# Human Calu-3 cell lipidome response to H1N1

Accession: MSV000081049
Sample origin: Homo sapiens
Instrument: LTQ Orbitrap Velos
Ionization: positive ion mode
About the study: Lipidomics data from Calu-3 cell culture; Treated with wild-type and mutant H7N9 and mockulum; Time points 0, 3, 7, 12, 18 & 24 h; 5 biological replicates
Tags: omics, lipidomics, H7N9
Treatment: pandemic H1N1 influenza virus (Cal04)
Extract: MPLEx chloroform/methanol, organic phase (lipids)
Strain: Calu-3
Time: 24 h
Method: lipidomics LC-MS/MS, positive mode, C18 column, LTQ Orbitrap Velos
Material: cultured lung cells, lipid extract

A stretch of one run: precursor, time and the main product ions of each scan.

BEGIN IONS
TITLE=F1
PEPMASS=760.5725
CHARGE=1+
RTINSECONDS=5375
184.025 100
743.530 10
742.466 8
547.359 7
504.385 5
619.650 4
505.276 4
703.088 3
700.889 3
701.811 3
END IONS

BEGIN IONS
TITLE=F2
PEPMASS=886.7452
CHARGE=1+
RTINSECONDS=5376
183.971 100
869.086 42
868.179 20
851.657 18
630.288 14
827.638 14
618.480 11
826.368 10
854.581 10
185.035 9
828.624 8
784.649 8
716.614 8
549.798 7
683.110 7
804.591 7
186.055 7
801.865 6
END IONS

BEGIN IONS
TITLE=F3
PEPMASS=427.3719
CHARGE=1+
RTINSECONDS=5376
111.043 100
101.058 53
129.053 51
185.115 8
312.918 8
353.187 7
300.948 6
234.109 6
109.100 5
121.100 5
147.063 5
295.147 5
183.061 4
181.081 4
324.323 4
266.983 4
329.952 4
224.974 3
END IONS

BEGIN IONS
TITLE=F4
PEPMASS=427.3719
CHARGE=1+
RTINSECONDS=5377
269.168 100
287.220 27
409.314 15
128.996 15
367.137 11
427.369 9
315.254 8
410.264 7
185.104 5
369.214 4
297.334 3
111.088 3
251.043 3
END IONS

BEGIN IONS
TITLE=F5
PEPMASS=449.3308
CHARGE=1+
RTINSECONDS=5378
224.976 100
266.982 89
304.941 57
179.024 54
137.999 39
205.962 34
266.002 33
149.021 30
264.983 28
109.100 26
265.979 26
207.960 24
123.115 22
204.969 21
265.001 17
250.248 17
364.766 17
132.856 16
END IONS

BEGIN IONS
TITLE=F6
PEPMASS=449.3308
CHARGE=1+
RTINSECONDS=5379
431.321 100
389.191 60
391.037 49
432.278 43
390.216 23
405.189 18
406.066 11
265.155 9
141.146 9
179.085 9
407.174 8
364.244 8
337.228 8
393.224 7
377.125 7
289.295 7
281.186 7
239.272 6
END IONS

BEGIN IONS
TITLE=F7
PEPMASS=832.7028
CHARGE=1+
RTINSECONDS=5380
184.009 100
814.602 12
745.546 10
355.133 8
773.529 8
815.687 5
758.784 4
594.708 3
END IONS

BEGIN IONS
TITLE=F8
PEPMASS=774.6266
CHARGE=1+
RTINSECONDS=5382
184.000 100
731.624 15
756.649 13
757.598 6
738.637 6
510.488 5
714.505 4
639.614 4
689.268 4
633.609 4
END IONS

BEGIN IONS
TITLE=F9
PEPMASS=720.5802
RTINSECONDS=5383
184.092 100
702.372 18
635.213 7
660.492 7
703.546 6
661.873 5
594.478 5
579.959 5
595.926 4
663.060 4
676.440 4
482.429 4
684.589 3
END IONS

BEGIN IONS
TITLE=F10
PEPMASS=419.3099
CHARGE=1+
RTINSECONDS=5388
149.021 100
360.834 53
135.079 23
275.968 15
318.963 9
121.099 8
123.115 8
95.084 7
205.961 7
264.978 6
97.100 6
411.780 6
123.079 6
361.005 6
326.001 6
117.069 5
138.139 5
206.962 5
END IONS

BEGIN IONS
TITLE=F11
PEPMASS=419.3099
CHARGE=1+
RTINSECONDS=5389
275.052 100
127.071 51
401.352 34
293.165 33
359.089 27
402.349 19
149.023 13
361.260 10
360.153 7
377.169 6
363.250 6
261.134 5
289.178 5
373.350 4
378.286 3
357.323 3
383.436 3
END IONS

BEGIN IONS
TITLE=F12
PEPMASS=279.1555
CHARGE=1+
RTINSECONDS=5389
149.021 100
219.037 61
95.084 37
222.972 35
261.160 32
109.100 31
236.999 30
205.970 30
207.971 29
201.043 23
261.209 23
121.100 23
261.129 21
218.905 21
116.966 20
182.988 20
137.094 18
206.968 17
END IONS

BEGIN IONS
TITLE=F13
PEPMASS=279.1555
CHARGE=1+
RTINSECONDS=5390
261.288 100
205.126 48
167.090 24
221.118 21
149.043 20
219.027 17
251.184 16
223.195 13
217.132 13
237.162 11
127.079 11
197.248 10
179.955 9
235.086 9
238.102 8
234.167 6
151.196 6
153.084 6
END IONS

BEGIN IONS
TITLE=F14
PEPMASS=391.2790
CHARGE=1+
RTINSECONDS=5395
279.155 100
148.967 83
113.075 25
261.029 20
166.996 18
373.227 8
71.095 7
331.132 4
END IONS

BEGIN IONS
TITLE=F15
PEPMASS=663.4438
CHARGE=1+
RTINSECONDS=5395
495.258 100
551.320 69
607.381 18
439.196 14
END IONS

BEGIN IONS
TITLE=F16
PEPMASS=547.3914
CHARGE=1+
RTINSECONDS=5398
305.134 100
193.010 46
263.014 13
133.084 8
467.214 7
224.977 5
121.063 4
109.099 4
95.085 4
137.999 3
292.231 3
END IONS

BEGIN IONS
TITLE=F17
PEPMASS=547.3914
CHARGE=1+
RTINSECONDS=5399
305.127 100
530.416 54
435.261 54
529.502 26
323.160 19
487.303 11
489.277 10
434.334 6
531.386 6
417.237 6
488.264 5
538.412 4
504.438 3
END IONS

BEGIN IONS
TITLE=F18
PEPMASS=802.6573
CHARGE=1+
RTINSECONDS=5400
183.980 100
742.769 20
743.656 14
784.657 11
785.459 9
766.816 8
770.745 8
546.555 6
545.645 6
724.862 5
744.428 5
678.858 5
717.444 5
759.464 5
727.425 4
516.934 4
617.688 4
613.441 4
END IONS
